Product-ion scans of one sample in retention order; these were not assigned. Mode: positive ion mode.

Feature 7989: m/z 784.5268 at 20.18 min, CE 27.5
57.0701,2.3%
71.0855,2.7%
81.0698,2.7%
85.1011,2.1%
86.0963,3.9%
93.0697,2.4%
95.0853,3.3%
179.9818,6.1%
184.0729,100.0%
643.5644,15.2%

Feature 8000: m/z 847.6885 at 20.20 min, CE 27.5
60.0810,4.4%
83.0855,2.2%
86.0964,4.2%
95.0853,2.6%
102.1275,99.3%
109.1011,2.4%
184.0729,100.0%
185.0764,2.4%
605.5489,31.2%

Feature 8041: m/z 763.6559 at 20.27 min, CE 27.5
86.0963,3.5%
102.1275,3.5%
184.0729,100.0%
185.0765,17.2%
186.0772,3.2%

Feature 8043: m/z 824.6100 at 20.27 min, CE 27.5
86.0963,4.7%
146.9815,6.0%
184.0730,100.0%
641.5463,2.0%

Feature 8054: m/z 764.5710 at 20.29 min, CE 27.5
60.0810,3.8%
86.0962,3.5%
102.1275,91.1%
184.0730,100.0%
185.0765,26.7%
186.0773,14.2%
264.2681,2.7%

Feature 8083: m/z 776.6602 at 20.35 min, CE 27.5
86.0963,3.4%
184.0730,100.0%
185.0766,9.1%
186.0773,5.9%

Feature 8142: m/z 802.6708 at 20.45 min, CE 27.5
86.0963,3.3%
184.0730,100.0%
185.0763,2.3%

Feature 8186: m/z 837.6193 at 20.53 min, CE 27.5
86.0963,12.1%
146.9816,7.0%
162.9553,9.4%
184.0729,100.0%
185.0764,8.8%
654.5495,4.0%
778.5462,2.1%

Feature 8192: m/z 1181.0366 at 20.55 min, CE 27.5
588.5312,100.0%
589.5350,4.7%
615.4938,21.8%

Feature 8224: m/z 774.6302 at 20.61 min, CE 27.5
86.0963,2.9%
184.0730,100.0%
185.0764,3.9%

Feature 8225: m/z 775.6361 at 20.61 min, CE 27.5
86.0962,3.0%
184.0730,100.0%
185.0765,14.1%

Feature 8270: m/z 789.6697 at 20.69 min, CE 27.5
86.0963,3.1%
184.0730,100.0%
185.0765,13.6%

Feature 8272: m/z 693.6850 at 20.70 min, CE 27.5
60.0811,2.6%
74.0964,2.9%
102.1276,100.0%

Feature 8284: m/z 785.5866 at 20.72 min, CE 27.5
86.0963,3.5%
184.0730,100.0%

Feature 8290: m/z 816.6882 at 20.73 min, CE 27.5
86.0962,3.2%
184.0729,100.0%
185.0765,2.5%

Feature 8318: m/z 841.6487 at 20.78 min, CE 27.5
86.0963,4.3%
184.0730,100.0%
185.0766,5.5%

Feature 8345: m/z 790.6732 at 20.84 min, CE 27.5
86.0963,3.2%
184.0730,100.0%
185.0766,3.1%

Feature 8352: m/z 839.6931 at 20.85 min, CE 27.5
86.0963,9.1%
146.9815,22.0%
184.0730,100.0%
185.0765,2.9%
634.5842,4.2%
656.5635,6.8%

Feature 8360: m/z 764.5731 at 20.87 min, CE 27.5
60.0811,2.7%
102.1276,100.0%
184.0729,17.4%
185.0765,4.3%

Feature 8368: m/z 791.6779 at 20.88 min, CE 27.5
86.0963,3.5%
184.0730,100.0%
185.0765,15.2%
186.0775,3.4%

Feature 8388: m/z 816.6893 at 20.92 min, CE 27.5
86.0963,3.6%
184.0730,100.0%
185.0765,2.8%

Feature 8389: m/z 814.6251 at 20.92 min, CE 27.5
86.0962,3.9%
184.0730,100.0%
185.0765,8.9%

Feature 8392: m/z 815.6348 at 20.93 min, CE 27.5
86.0962,3.8%
184.0730,100.0%
185.0765,15.3%
186.0774,4.9%

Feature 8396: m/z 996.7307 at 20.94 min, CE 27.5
86.0963,27.2%
146.9818,15.4%
184.0727,2.3%
626.5834,100.0%
626.6877,2.5%
627.5876,2.2%
750.5744,61.9%
751.5869,2.5%
809.6487,12.9%

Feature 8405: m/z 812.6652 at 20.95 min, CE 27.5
86.0963,3.6%
184.0730,100.0%

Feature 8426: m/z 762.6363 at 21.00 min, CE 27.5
86.0963,2.9%
184.0730,100.0%
185.0767,2.5%

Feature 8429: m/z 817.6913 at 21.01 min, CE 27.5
86.0963,3.4%
184.0730,100.0%
185.0765,13.9%
186.0774,2.2%

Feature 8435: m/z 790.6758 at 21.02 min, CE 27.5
86.0963,3.9%
184.0730,100.0%
185.0766,17.1%
186.0773,9.6%

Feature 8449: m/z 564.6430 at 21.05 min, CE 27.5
62.7343,1.7%
62.7379,4.5%
120.9949,1.2%
564.6429,100.0%

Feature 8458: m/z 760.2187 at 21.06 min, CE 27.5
91.0572,13.8%
167.0551,18.8%
184.0730,100.0%
185.0766,4.5%
225.0419,5.7%
239.0943,11.7%
299.0609,27.8%
300.0616,11.4%
301.0585,14.8%
355.0691,4.2%
359.0274,11.7%
360.0280,6.9%
361.0257,10.3%
417.0336,5.8%

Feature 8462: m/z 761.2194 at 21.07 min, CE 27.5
91.0573,14.1%
167.0551,16.2%
184.0730,100.0%
185.0765,8.2%
225.0425,4.7%
239.0943,9.7%
299.0611,20.3%
300.0616,15.5%
301.0587,15.2%
302.0594,6.8%
359.0277,8.2%
360.0280,9.8%
361.0256,9.6%
362.0256,5.2%

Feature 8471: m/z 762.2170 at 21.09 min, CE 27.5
91.0572,12.9%
167.0552,11.4%
169.0518,4.5%
184.0730,100.0%
185.0765,6.1%
239.0943,6.6%
241.0916,4.9%
299.0609,12.7%
300.0616,9.1%
301.0588,15.4%
302.0594,5.3%
359.0271,4.5%
360.0277,4.5%
361.0254,10.1%

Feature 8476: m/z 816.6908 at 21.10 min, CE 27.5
86.0963,3.7%
184.0730,100.0%
185.0765,5.9%
186.0775,3.2%

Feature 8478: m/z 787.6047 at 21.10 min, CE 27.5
86.0963,3.3%
184.0730,100.0%

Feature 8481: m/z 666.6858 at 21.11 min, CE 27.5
60.0810,2.6%
102.1275,100.0%

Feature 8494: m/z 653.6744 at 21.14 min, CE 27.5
69.0700,3.1%
74.0964,2.1%
81.0699,2.2%
83.0854,3.0%
88.1120,100.0%
89.1152,12.8%
95.0854,2.1%
97.1011,3.0%
293.2253,3.5%
311.2358,4.7%
381.2989,2.1%
382.3029,2.4%

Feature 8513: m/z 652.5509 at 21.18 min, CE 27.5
88.1120,100.0%
381.2990,2.2%

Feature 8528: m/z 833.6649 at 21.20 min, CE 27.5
86.0962,3.1%
184.0731,65.0%
185.0764,7.0%
186.0778,2.7%
239.0941,2.4%
833.6647,100.0%

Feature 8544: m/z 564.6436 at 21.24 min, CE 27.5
281.2944,30.7%
282.2784,100.0%
299.3049,33.2%
309.3256,30.7%
310.3095,99.9%
327.3360,32.3%
564.6428,24.5%

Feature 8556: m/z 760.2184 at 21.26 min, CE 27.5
91.0573,9.4%
104.1069,4.5%
167.0550,12.7%
184.0730,100.0%
185.0766,4.4%
225.0425,4.1%
239.0944,8.8%
299.0610,20.1%
300.0618,8.4%
301.0585,9.1%
359.0281,8.8%
360.0272,4.9%
361.0250,7.8%
417.0349,4.1%

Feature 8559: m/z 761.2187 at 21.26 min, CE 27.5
86.0963,3.3%
91.0573,7.2%
104.1068,5.7%
167.0552,7.0%
184.0730,100.0%
185.0765,8.4%
239.0947,4.5%
299.0612,9.2%
300.0616,7.1%
301.0591,7.2%
302.0587,2.7%
359.0267,3.3%
360.0281,3.3%
361.0254,4.5%

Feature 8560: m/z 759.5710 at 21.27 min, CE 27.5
91.0572,17.0%
167.0551,22.9%
184.0730,100.0%
225.0429,8.5%
239.0944,17.3%
299.0611,42.9%
300.0616,20.6%
301.0584,6.8%
355.0691,6.8%
359.0275,19.5%
360.0279,14.1%
361.0254,6.7%
415.0356,6.0%
416.0371,6.5%

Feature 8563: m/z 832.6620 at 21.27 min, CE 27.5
86.0963,2.0%
184.0730,47.2%
185.0766,8.0%
186.0770,3.4%
832.6615,100.0%

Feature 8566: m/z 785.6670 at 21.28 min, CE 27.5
86.0964,3.9%
95.0855,2.0%
184.0731,100.0%
185.0773,3.3%
252.2679,9.8%
253.2712,5.4%
264.2680,97.5%
265.2714,59.1%
282.2784,10.9%
283.2816,5.4%
587.5938,2.8%
605.6033,3.9%

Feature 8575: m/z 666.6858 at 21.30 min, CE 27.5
60.0810,2.7%
102.1276,100.0%

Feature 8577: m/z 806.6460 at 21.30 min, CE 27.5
86.0963,1.9%
95.0855,1.1%
184.0730,42.7%
185.0767,7.1%
186.0778,3.0%
387.2885,3.1%
806.6459,100.0%

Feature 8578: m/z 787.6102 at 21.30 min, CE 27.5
86.0962,3.4%
184.0730,100.0%

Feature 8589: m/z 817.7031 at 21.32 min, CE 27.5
86.0963,3.7%
184.0730,100.0%
185.0765,16.2%
186.0773,3.0%

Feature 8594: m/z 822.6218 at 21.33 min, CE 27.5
86.0963,28.1%
95.0853,2.3%
104.1067,2.4%
120.9658,4.8%
146.9814,24.5%
164.0079,6.2%
184.0730,97.5%
600.6047,3.3%
640.5985,100.0%
659.5951,2.5%
681.5765,5.8%
764.5922,29.8%
822.6206,9.3%

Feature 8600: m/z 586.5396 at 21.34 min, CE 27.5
57.0702,10.9%
69.0699,3.0%
71.0855,11.6%
81.0698,5.7%
83.0854,6.4%
85.1010,9.0%
95.0854,10.0%
97.1010,4.0%
109.1010,6.8%
123.1165,3.7%
239.2362,7.3%
257.2469,3.5%
313.2729,100.0%
551.5023,24.5%

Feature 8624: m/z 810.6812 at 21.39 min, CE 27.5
57.0702,3.8%
71.0856,4.1%
85.1011,3.0%
86.0963,7.8%
146.9815,8.0%
184.0730,100.0%
252.2680,6.7%
262.2523,24.7%
264.2679,60.3%
280.2638,3.0%
282.2784,7.9%
390.3072,2.8%
627.5913,8.6%
630.6132,2.8%

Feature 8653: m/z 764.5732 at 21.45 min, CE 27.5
60.0811,3.2%
81.0696,2.0%
102.1276,100.0%
184.0729,3.4%

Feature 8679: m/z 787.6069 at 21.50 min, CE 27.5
86.0963,3.3%
184.0730,100.0%

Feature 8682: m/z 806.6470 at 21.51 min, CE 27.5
57.0702,3.6%
86.0963,5.4%
95.0857,2.9%
184.0730,100.0%
185.0769,7.5%
186.0774,6.1%
387.2900,4.5%
806.6462,64.4%

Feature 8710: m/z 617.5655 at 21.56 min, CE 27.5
88.1121,1.0%
143.0396,0.8%
305.2441,1.1%
313.2734,7.5%
335.2534,1.7%
339.2888,8.4%
361.2697,6.1%
617.5723,100.0%

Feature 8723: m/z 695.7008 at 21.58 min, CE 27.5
60.0810,2.4%
102.1276,100.0%

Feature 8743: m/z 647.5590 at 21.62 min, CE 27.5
250.2523,10.7%
251.2558,4.9%
262.2523,100.0%
263.2556,50.7%
264.2680,12.3%
265.2713,6.4%
280.2628,14.4%
281.2662,7.5%
282.2789,2.2%

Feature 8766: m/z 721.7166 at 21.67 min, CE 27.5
60.0810,2.6%
102.1276,100.0%
262.2527,2.4%

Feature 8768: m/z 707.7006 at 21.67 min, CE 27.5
88.1120,100.0%
262.2523,4.6%

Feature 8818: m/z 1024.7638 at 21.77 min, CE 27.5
86.0963,27.7%
146.9813,15.5%
290.9927,2.2%
632.6318,2.1%
654.6143,100.0%
655.6187,4.4%
694.3709,2.1%
778.6065,61.9%
837.6791,13.6%

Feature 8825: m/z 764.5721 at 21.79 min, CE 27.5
60.0811,3.2%
102.1276,100.0%
184.0732,3.9%

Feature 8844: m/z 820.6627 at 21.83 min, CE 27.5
86.0962,4.3%
184.0730,100.0%
185.0765,30.0%
186.0774,26.0%
187.0811,5.8%
820.6616,94.8%

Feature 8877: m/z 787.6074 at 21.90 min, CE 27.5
86.0963,3.0%
184.0730,100.0%
185.0765,3.9%

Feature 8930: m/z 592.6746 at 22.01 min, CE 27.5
250.2520,2.0%
251.2554,3.0%
262.2527,1.6%
264.2679,7.5%
265.2712,11.6%
266.2806,7.5%
282.2778,1.3%
283.2810,1.7%
309.3256,5.8%
310.3095,16.9%
326.3406,1.8%
327.3361,6.9%
574.5887,2.0%
592.6741,100.0%

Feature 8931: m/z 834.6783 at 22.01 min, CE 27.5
81.0697,1.3%
86.0961,2.0%
91.0572,1.7%
95.0852,1.4%
109.1010,1.3%
167.0551,1.5%
184.0730,53.3%
185.0766,4.0%
214.1253,2.1%
239.0945,1.9%
299.0607,2.4%
355.0692,2.1%
357.0676,1.6%
834.6766,100.0%

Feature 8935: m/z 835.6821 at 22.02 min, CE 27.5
57.0701,0.8%
71.0856,0.9%
81.0698,0.8%
86.0962,2.6%
91.0573,1.0%
146.9812,1.1%
184.0730,36.6%
185.0771,3.9%
214.1248,1.2%
301.0587,1.1%
355.0720,1.1%
357.0707,1.0%
652.5988,4.7%
835.6797,100.0%

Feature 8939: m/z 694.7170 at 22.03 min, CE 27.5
60.0810,2.8%
102.1275,100.0%

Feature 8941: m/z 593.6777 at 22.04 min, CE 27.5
282.2784,2.5%
309.3255,30.2%
310.3094,100.0%
327.3359,32.4%
593.6774,19.3%

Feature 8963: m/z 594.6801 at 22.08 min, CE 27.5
264.2677,14.1%
282.2772,3.7%
283.2821,2.0%
309.3255,26.5%
310.3060,81.1%
311.3128,100.0%
327.3361,28.5%
328.3392,30.3%
594.6806,10.9%

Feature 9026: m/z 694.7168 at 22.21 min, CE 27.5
60.0811,2.5%
102.1276,100.0%

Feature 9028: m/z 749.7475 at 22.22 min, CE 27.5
60.0810,2.9%
88.1120,2.8%
102.1276,100.0%

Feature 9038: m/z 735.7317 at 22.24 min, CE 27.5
88.1119,100.0%
102.1275,5.0%
184.0726,2.6%
264.2679,3.9%

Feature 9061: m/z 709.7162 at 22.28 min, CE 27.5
88.1119,100.0%
264.2677,5.0%

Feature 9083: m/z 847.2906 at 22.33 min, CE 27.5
86.0963,2.9%
91.0572,3.5%
167.0551,11.6%
184.0730,100.0%
185.0765,5.2%
221.0837,2.2%
225.0423,14.2%
226.0425,4.2%
239.0943,24.5%
240.0951,8.3%
295.1028,3.9%
299.0610,9.6%
300.0615,4.9%

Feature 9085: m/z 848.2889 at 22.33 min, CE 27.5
91.0573,9.9%
167.0551,25.5%
184.0730,100.0%
185.0765,14.6%
225.0423,31.6%
226.0427,8.6%
227.0402,6.0%
239.0943,56.4%
240.0950,15.2%
241.0914,12.8%
295.1023,7.5%
299.0608,20.1%
300.0614,7.8%
301.0586,7.6%

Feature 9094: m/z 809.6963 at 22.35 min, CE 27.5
146.9812,2.1%
184.0730,31.8%
188.0914,2.4%
252.2680,8.8%
264.2679,100.0%
265.2729,2.6%
282.2784,14.6%
340.3563,2.3%
586.5898,2.5%
604.6029,8.6%

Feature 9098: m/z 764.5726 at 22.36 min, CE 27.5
60.0810,3.4%
88.1121,3.1%
102.1276,100.0%

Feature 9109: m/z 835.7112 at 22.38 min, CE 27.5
59.0606,2.6%
95.0854,2.5%
184.0730,41.8%
185.0774,4.8%
188.0910,4.0%
250.2527,10.5%
252.2670,2.7%
262.2523,100.0%
264.2677,29.8%
280.2628,11.3%
282.2778,5.4%
368.3887,3.0%
612.6058,3.6%
630.6161,10.9%

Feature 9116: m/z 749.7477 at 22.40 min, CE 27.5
60.0810,2.7%
88.1119,3.6%
102.1275,100.0%

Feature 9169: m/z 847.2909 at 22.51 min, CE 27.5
91.0573,10.9%
167.0551,35.4%
168.0550,4.8%
184.0730,100.0%
185.0772,5.8%
221.0832,6.0%
225.0422,38.9%
226.0427,10.7%
239.0943,72.5%
240.0951,22.4%
295.1026,9.4%
296.1033,6.5%
299.0607,25.3%
300.0609,9.0%

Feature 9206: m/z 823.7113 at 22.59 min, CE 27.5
188.0916,2.6%
250.2522,3.3%
252.2681,9.5%
264.2679,100.0%
265.2726,2.7%
282.2785,15.1%
600.6062,3.0%
618.6174,9.0%

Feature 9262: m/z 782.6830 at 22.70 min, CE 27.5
57.0702,3.7%
71.0855,3.2%
81.0698,3.9%
83.0852,3.0%
85.1010,2.5%
86.0963,4.1%
95.0854,5.8%
97.1011,2.8%
109.1009,3.9%
184.0730,100.0%
313.2725,3.6%
339.2889,3.1%
465.3945,3.1%
577.5181,13.7%

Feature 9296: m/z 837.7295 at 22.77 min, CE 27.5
81.0699,3.5%
95.0854,3.6%
109.1011,3.4%
121.1008,2.6%
184.0732,16.3%
188.0907,2.0%
252.2680,10.4%
264.2680,100.0%
282.2782,14.2%
368.3884,2.5%
564.4653,2.7%
614.6228,3.5%
632.6342,8.4%

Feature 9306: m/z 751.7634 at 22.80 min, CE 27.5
60.0810,2.4%
88.1120,5.4%
102.1276,100.0%

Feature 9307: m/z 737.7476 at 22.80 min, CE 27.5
88.1120,100.0%
102.1276,3.5%
264.2681,3.8%

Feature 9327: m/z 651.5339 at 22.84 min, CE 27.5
252.2679,11.3%
253.2714,4.4%
264.2679,100.0%
265.2713,40.6%
282.2784,14.7%
283.2817,6.4%

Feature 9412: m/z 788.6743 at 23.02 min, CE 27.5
81.0698,3.5%
86.0963,3.8%
95.0854,3.6%
109.1010,2.3%
184.0730,100.0%
185.0765,5.2%
491.4087,5.4%

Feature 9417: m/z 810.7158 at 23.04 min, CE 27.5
57.0702,2.2%
71.0855,2.2%
81.0698,2.8%
83.0854,2.9%
86.0962,3.6%
95.0854,4.1%
97.1010,2.6%
109.1010,2.8%
184.0729,100.0%
313.2733,2.7%
493.4249,2.7%
549.4898,2.3%
577.5176,9.3%

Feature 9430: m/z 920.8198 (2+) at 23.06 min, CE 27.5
95.0853,20.7%
102.1276,27.0%
109.1010,20.0%
167.0555,21.6%
225.0423,30.9%
239.0941,61.1%
265.2520,16.3%
295.1012,16.6%
299.0598,22.2%
601.5215,22.0%
602.5219,51.1%
603.5314,100.0%
604.5330,28.7%
605.5440,26.0%

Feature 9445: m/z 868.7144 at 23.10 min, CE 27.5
74.0964,100.0%
577.5175,2.3%

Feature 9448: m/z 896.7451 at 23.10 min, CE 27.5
60.0810,2.5%
102.1276,100.0%

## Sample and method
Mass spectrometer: Thermo Q Exactive Orbitrap
Sample: method: positive mode; run type: pooled QC; sample source: Heart; genotype: CHCHD10 S55L Het; material: Heart; treatment: Control Diet
Data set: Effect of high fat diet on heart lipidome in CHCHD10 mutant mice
